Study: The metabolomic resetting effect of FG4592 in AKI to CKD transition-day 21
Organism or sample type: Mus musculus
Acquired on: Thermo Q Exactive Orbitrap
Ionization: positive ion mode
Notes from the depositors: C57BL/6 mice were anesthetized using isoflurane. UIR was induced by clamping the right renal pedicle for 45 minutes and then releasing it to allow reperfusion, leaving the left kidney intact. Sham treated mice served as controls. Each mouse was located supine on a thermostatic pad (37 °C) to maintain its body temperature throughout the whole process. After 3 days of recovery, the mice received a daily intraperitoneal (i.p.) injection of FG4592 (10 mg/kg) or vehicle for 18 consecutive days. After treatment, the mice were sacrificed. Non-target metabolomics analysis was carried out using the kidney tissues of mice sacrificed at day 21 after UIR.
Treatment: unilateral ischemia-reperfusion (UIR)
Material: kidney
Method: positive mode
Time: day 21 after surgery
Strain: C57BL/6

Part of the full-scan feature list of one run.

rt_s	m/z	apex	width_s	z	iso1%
164	113.0	2.3e6	19	-	-
164	116.1	1.6e6	21	-	-
164	138.0	1.5e6	6	1	12
165	273.1	1.5e6	6	-	-
165	287.2	9.7e5	19	1	16
165	114.1	9.7e5	92	-	-
165	160.0	7.8e5	13	-	-
165	204.1	4.5e5	10	-	-
165	182.1	4.2e5	6	-	-
165	123.0	3.5e5	19	-	-
165	159.0	3.4e5	7	-	-
165	99.0	2.7e5	15	-	-
165	187.1	2.2e5	10	-	-
167	229.2	5.6e5	5	-	-
167	156.1	2.1e5	16	-	-
167	179.1	1.9e5	16	-	-
168	144.1	1.0e6	43	1	13
168	312.1	8.0e5	12	1	16
168	228.1	7.0e5	8	-	-
168	120.1	5.3e5	8	-	-
168	237.2	4.9e5	8	-	-
168	115.1	2.4e5	6	-	-
168	211.1	1.8e5	27	-	-
170	101.1	1.9e6	16	-	-
170	153.0	1.4e6	26	-	-
170	129.1	3.5e5	21	-	-
170	110.1	3.3e5	28	-	-
170	142.1	2.8e5	10	-	-
170	274.1	2.0e5	8	-	-
170	163.1	1.8e5	31	-	-
171	143.0	1.0e6	6	-	-
171	229.2	6.0e5	10	-	-
171	151.1	5.8e5	22	-	-
171	140.1	4.0e5	16	-	-
171	99.1	3.9e5	18	-	-
171	291.1	2.0e5	8	-	-
171	134.0	1.8e5	22	-	-
173	205.1	2.7e6	12	1	13
173	269.1	1.7e6	22	1	13
173	128.1	1.3e6	21	-	-
173	114.1	6.9e5	16	-	-
173	199.2	6.4e5	22	-	-
173	119.1	4.1e5	9	-	-
173	148.1	3.3e5	10	-	-
173	187.1	2.8e5	15	-	-
173	162.1	2.5e5	21	-	-
174	144.1	9.2e5	10	1	15
174	144.1	9.0e5	12	1	15
174	151.1	4.8e5	6	-	-
174	182.1	4.0e5	12	-	-
174	88.0	3.6e5	71	-	-
174	230.0	2.8e5	10	-	-
174	171.1	2.5e5	6	-	-
174	155.1	2.4e5	15	-	-
174	194.1	1.8e5	12	-	-
174	148.1	1.8e5	12	-	-
174	180.1	1.7e5	34	-	-
176	102.1	1.9e6	10	1	6
176	153.0	1.6e6	7	-	-
176	116.1	1.6e6	6	1	15
176	259.1	8.5e5	6	-	-
176	247.0	3.2e5	7	-	-
176	98.1	3.1e5	32	-	-
176	198.2	2.2e5	7	-	-
176	147.1	2.0e5	21	-	-
176	117.1	1.9e5	19	-	-
176	143.1	1.8e5	27	-	-
177	131.1	1.5e6	10	1	14
177	156.0	6.0e5	32	1	18
177	120.1	3.6e5	56	-	-
177	160.1	3.1e5	27	-	-
177	171.1	3.0e5	13	-	-
177	249.1	2.5e5	27	-	-
177	88.1	2.1e5	7	-	-
177	149.1	2.0e5	16	-	-
177	277.1	1.9e5	4	-	-
177	220.1	1.8e5	13	-	-
179	160.0	7.0e5	10	-	-
179	242.1	4.8e5	7	-	-
179	180.1	4.2e5	203	-	-
179	129.1	3.6e5	9	-	-
179	99.0	3.1e5	15	-	-
179	162.1	2.5e5	9	-	-
179	198.1	2.4e5	13	-	-
179	115.1	2.4e5	10	-	-
179	202.2	2.4e5	32	-	-
180	123.1	3.1e6	10	-	-
180	127.0	2.4e6	13	-	-
180	113.0	2.1e6	6	-	-
180	87.1	8.0e5	4	-	-
180	183.0	7.4e5	4	-	-
180	167.1	2.5e5	12	-	-
182	205.1	2.3e6	6	1	17
182	160.0	7.7e5	4	-	-
182	136.1	6.5e5	38	-	-
182	115.0	4.7e5	6	-	-
182	268.1	2.8e5	13	-	-
182	248.1	2.1e5	9	-	-
183	237.2	5.1e5	13	-	-
183	196.1	4.3e5	7	-	-
183	223.1	3.5e5	165	-	-
183	187.1	3.1e5	6	-	-
183	125.1	2.9e5	44	-	-
183	100.1	2.3e5	28	-	-
183	232.2	2.2e5	6	-	-
183	147.1	1.9e5	6	-	-
183	131.1	1.9e5	12	-	-
185	276.1	3.5e6	22	1	8
185	410.3	2.6e6	10	1	22
185	102.1	1.4e6	14	-	-
185	186.1	9.5e5	18	-	-
185	127.1	9.3e5	6	-	-
185	114.1	7.1e5	57	-	-
185	242.1	7.1e5	6	-	-
185	202.1	6.1e5	6	-	-
185	221.1	5.5e5	49	-	-
185	231.2	5.3e5	12	-	-
185	249.1	4.6e5	52	1	21
185	229.2	4.5e5	9	-	-
185	140.1	3.8e5	19	-	-
185	160.1	3.1e5	6	-	-
185	248.1	2.8e5	7	-	-
185	185.1	2.5e5	81	-	-
185	162.1	2.4e5	19	-	-
185	193.1	2.1e5	28	-	-
185	232.0	2.0e5	16	-	-
185	222.1	2.0e5	6	-	-
185	197.1	1.9e5	25	-	-
186	173.1	3.0e5	14	-	-
186	168.1	2.3e5	13	-	-
187	202.2	7.5e5	7	-	-
187	99.0	2.8e5	14	-	-
187	317.1	2.7e5	40	-	-
189	113.0	2.2e6	10	-	-
189	128.1	1.3e6	12	-	-
189	196.1	5.8e5	9	1	17
189	242.1	5.7e5	12	-	-
189	83.1	4.9e5	56	-	-
189	152.1	3.1e5	7	-	-
189	179.1	3.0e5	13	-	-
189	106.0	2.8e5	143	-	-
189	112.1	2.7e5	60	-	-
189	112.0	2.5e5	26	-	-
189	84.1	2.1e5	28	-	-
189	194.1	2.0e5	19	-	-
189	282.1	1.7e5	14	-	-
189	148.1	1.7e5	6	-	-
190	154.0	1.7e6	6	1	8
190	90.1	8.6e5	10	-	-
190	224.1	8.0e5	7	1	14
190	199.2	6.6e5	50	-	-
190	264.1	4.9e5	17	-	-
190	107.1	4.9e5	7	-	-
190	187.1	3.5e5	6	-	-
190	230.1	2.3e5	13	-	-
190	88.1	2.0e5	7	-	-
192	145.0	2.8e6	32	-	-
192	116.1	1.5e6	10	1	14
192	183.0	9.8e5	9	1	15
192	391.3	9.2e5	265	1	30
192	154.0	7.5e5	7	1	17
192	154.0	7.1e5	7	1	18
192	166.1	5.9e5	35	-	-
192	111.1	5.7e5	38	-	-
192	119.1	5.4e5	14	-	-
192	158.1	4.9e5	48	1	19
192	133.1	4.4e5	10	-	-
192	99.1	4.3e5	12	-	-
192	98.1	2.8e5	9	-	-
192	214.1	2.4e5	31	-	-
192	170.1	2.1e5	50	-	-
193	154.0	2.8e6	6	1	5
193	127.0	2.6e6	4	1	13
193	114.1	8.1e5	56	-	-
193	130.1	7.3e5	10	-	-
193	200.0	5.8e5	9	-	-
193	237.2	4.6e5	15	-	-
193	140.1	3.7e5	6	-	-
193	140.0	3.4e5	23	-	-
193	211.1	2.2e5	10	-	-
193	246.1	2.0e5	13	-	-
193	147.1	1.8e5	12	-	-
193	221.2	1.8e5	6	-	-
193	194.1	1.8e5	9	-	-
195	205.1	2.7e6	34	1	9
195	144.1	9.9e5	7	1	18
195	182.1	6.1e5	13	-	-
195	140.1	3.9e5	16	-	-
195	131.1	2.7e5	9	-	-
196	128.1	1.2e6	9	-	-
196	224.1	1.1e6	34	1	12
196	151.1	5.2e5	9	-	-
196	221.1	4.4e5	9	-	-
196	229.2	4.2e5	15	-	-
196	139.0	2.6e5	86	-	-
198	241.2	4.4e5	34	-	-
198	153.1	3.7e5	10	-	-
198	123.0	3.5e5	29	-	-
198	222.1	3.2e5	19	1	23
198	187.1	2.8e5	11	-	-
